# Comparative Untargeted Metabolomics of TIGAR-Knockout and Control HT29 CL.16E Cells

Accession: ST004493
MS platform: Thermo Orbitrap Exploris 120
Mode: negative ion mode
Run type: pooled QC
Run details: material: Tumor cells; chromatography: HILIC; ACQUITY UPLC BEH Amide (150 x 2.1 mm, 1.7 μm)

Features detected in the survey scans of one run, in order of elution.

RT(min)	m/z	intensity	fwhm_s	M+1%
6.72	137.9405	8.8e5	2	-
6.72	93.0207	8.0e5	2	-
6.72	89.0244	5.7e5	2	-
6.72	80.0016	1.7e5	13	5
6.72	109.0156	1.1e5	2	-
6.73	88.0404	5.5e5	2	-
6.74	89.0428	5.7e5	5	-
6.74	85.0295	1.8e5	2	-
6.74	134.0472	5.6e5	2	-
6.74	120.0166	4.4e5	10	-
6.74	73.0295	1.3e5	6	-
6.75	111.0088	2.9e5	5	-
6.75	102.0560	2.8e5	4	6
6.75	135.0429	2.6e5	2	-
6.75	88.9880	2.1e5	3	-
6.75	80.0017	1.7e5	3	-
6.75	75.0088	1.7e5	2	-
6.75	98.0247	1.7e5	5	-
6.76	137.9406	8.9e5	9	-
6.76	88.0404	5.1e5	3	-
6.76	120.0166	4.1e5	1	-
6.77	89.0428	5.1e5	1	-
6.77	144.9674	4.2e5	108	-
6.77	114.0560	3.5e5	1	-
6.77	91.0221	2.5e5	1	-
6.77	75.0088	1.7e5	4	-
6.77	77.9696	5.8e5	5	-
6.77	117.9287	1.9e5	27	-
6.78	134.0472	6.1e5	2	-
6.78	89.0244	5.9e5	5	-
6.78	87.0451	1.2e5	14	-
6.79	89.0428	5.7e5	3	5
6.79	94.9768	2.1e5	8	-
6.79	85.0295	1.8e5	3	-
6.79	71.0138	1.2e5	11	-
6.79	119.0121	8.2e4	4	-
6.79	91.0221	2.8e5	4	-
6.79	111.0088	2.6e5	3	-
6.79	74.9908	1.9e5	3	-
6.80	114.0564	3.5e5	2	-
6.80	88.9880	2.3e5	5	-
6.80	91.0301	1.5e5	1	-
6.81	74.0248	4.2e5	16	-
6.81	114.0561	3.6e5	4	-
6.81	84.9906	9.8e4	20	-
6.83	89.0428	5.9e5	7	-
6.83	115.0037	3.5e5	5	-
6.83	102.0561	2.7e5	11	-
6.83	74.9908	1.8e5	1	-
6.83	109.0156	1.2e5	2	-
6.83	118.9516	9.2e4	17	-
6.84	93.0094	2.6e5	25	-
6.86	75.0088	2.0e5	8	-
6.86	94.9764	1.7e5	4	-
6.87	88.0404	4.8e5	2	-
6.87	98.0247	1.7e5	3	-
6.87	109.0155	1.2e5	1	-
6.87	93.0207	8.1e5	47	-
6.87	74.9908	1.9e5	3	-
6.88	91.0221	2.9e5	3	-
6.88	130.0510	1.5e5	25	-
6.88	101.0244	2.3e5	22	-
6.89	114.0561	3.5e5	4	-
6.90	77.9696	6.1e5	8	-
6.90	120.0166	4.8e5	17	-
6.90	78.9668	3.9e5	6	-
6.90	74.9938	1.4e5	1	-
6.90	146.0458	1.4e5	17	-
6.90	109.0156	1.2e5	4	-
6.90	153.0669	9.7e5	5	8
6.90	98.0247	1.8e5	2	-
6.91	89.0244	6.1e5	5	-
6.91	91.0221	2.7e5	2	-
6.92	115.0037	3.4e5	3	-
6.92	111.0200	2.7e5	6	-
6.92	94.9768	1.8e5	5	-
6.92	93.0014	1.5e5	50	-
6.92	88.0404	5.2e5	3	-
6.92	117.9287	2.2e5	11	-
6.93	114.0563	3.4e5	1	-
6.93	91.0221	2.9e5	2	-
6.93	132.0301	1.1e5	34	-
6.94	89.0244	5.7e5	1	-
6.94	72.9931	1.5e5	15	-
6.94	119.0347	1.3e5	55	-
6.94	96.9847	2.5e5	3	-
6.94	111.0088	1.9e5	9	-
6.95	109.0156	1.3e5	5	-
6.96	74.0248	3.9e5	3	3
6.96	94.9771	2.4e5	11	-
6.96	73.0295	1.3e5	8	-
6.96	88.0404	4.9e5	6	-
6.96	112.0153	2.2e5	28	-
6.97	89.0244	5.8e5	3	-
6.97	113.0550	7.9e4	56	-
6.98	91.0221	2.8e5	4	-
6.98	102.0560	2.4e5	5	-
6.98	115.0037	3.3e5	5	-
6.98	96.9848	2.5e5	39	-
6.98	80.0016	1.9e5	9	-
6.98	73.0295	1.1e5	2	-
6.99	74.9936	1.5e5	6	-
6.99	112.9993	1.3e5	116	-
7.00	94.9766	1.9e5	11	-
7.00	74.9938	1.4e5	4	-
7.01	77.9696	6.0e5	2	-
7.01	112.0153	2.1e5	11	-
7.01	75.0088	1.7e5	11	-
7.01	114.0564	3.2e5	2	-
7.01	91.0221	2.9e5	3	-
7.01	87.0451	1.3e5	8	-
7.02	89.0428	5.6e5	5	-
7.02	72.9931	1.5e5	9	-
7.03	98.0247	1.7e5	2	-
7.03	101.0244	1.9e5	10	6
7.04	89.0244	5.9e5	4	-
7.04	114.9341	9.8e4	37	-
7.04	85.0295	1.6e5	1	-
7.04	73.0295	1.3e5	4	-
7.04	111.0312	7.9e4	4	-
7.05	115.0037	3.0e5	5	-
7.05	74.9908	2.0e5	6	-
7.05	119.0229	1.0e5	22	-
7.05	114.0564	3.1e5	1	-
7.07	77.9696	6.1e5	3	-
7.07	88.0404	4.6e5	1	-
7.07	78.9668	4.1e5	11	-
7.07	154.9474	3.9e5	16	-
7.07	102.0560	2.4e5	4	7
7.07	89.0428	5.8e5	3	-
7.08	73.0295	1.2e5	2	-
7.08	109.0156	1.2e5	5	-
7.08	74.9938	1.2e5	3	-
7.08	85.0295	1.9e5	11	6
7.08	94.9773	1.7e5	3	-
7.08	87.0451	1.6e5	9	-
7.09	98.0247	1.6e5	6	-
7.10	116.9596	1.1e5	2	-
7.10	115.0401	8.6e4	94	-
7.10	144.0666	8.6e4	5	-
7.11	74.9678	9.4e4	2	-
7.12	91.0221	2.9e5	5	-
7.12	116.9596	1.9e5	1	-
7.12	111.0312	8.5e4	2	-
7.12	89.0428	5.6e5	4	-
7.12	74.9913	1.8e5	7	-
7.13	134.0472	8.5e5	42	-
7.13	97.9838	3.3e5	3	-
7.13	74.9678	1.4e5	1	-
7.14	119.0018	1.9e5	3	-
7.14	134.9255	1.6e5	24	-
7.14	77.9696	4.4e5	5	-
7.15	97.9838	4.3e5	1	-
7.15	97.9650	1.5e5	3	-
7.15	109.0156	1.1e5	3	-
7.15	74.9678	1.9e5	2	-
7.16	93.0094	2.2e5	21	-
7.16	85.0043	1.5e5	44	-
7.17	78.9669	2.7e5	7	-
7.17	114.0562	2.7e5	2	-
7.17	89.0428	5.3e5	6	-
7.17	74.9678	2.3e5	1	-
7.17	85.0295	1.3e5	2	-
7.18	89.0244	4.7e5	4	-
7.18	97.9650	2.5e5	5	-
7.18	98.0247	1.3e5	6	-
7.19	85.0295	1.3e5	4	-
7.20	102.0560	1.7e5	1	-
7.20	94.9771	1.1e5	6	-
7.21	100.9646	1.5e5	11	-
7.21	97.9838	5.8e5	4	-
7.22	74.9678	2.8e5	3	-
7.23	116.9596	4.8e5	12	-
7.23	91.0221	2.6e5	7	-
7.23	150.9471	9.2e4	11	-
7.23	154.9154	7.5e5	10	1
7.23	97.9838	6.3e5	2	-
7.23	119.0018	3.4e5	6	-
7.23	139.9755	2.5e5	13	-
7.24	74.9678	2.9e5	3	-
7.24	94.9767	1.2e5	6	-
7.25	89.0244	4.0e5	2	-
7.25	97.9650	2.9e5	4	-
7.25	153.0669	2.8e5	6	-
7.25	96.9890	1.8e5	12	10
7.25	102.0560	1.7e5	1	-
7.26	119.0018	3.4e5	5	-
7.26	119.0229	9.1e4	27	-
7.26	74.0247	2.6e5	3	-
7.27	109.0156	1.2e5	7	-
7.27	111.0200	1.9e5	3	-
7.28	88.0404	3.3e5	4	-
7.28	112.0153	1.5e5	2	-
7.28	114.0564	2.5e5	2	-
7.29	80.0016	1.6e5	11	-
7.30	98.0247	1.2e5	3	-
7.30	91.0223	2.9e5	2	-
7.31	94.9767	1.2e5	7	-
7.31	88.0404	3.5e5	2	-
7.32	135.0424	2.7e5	28	-
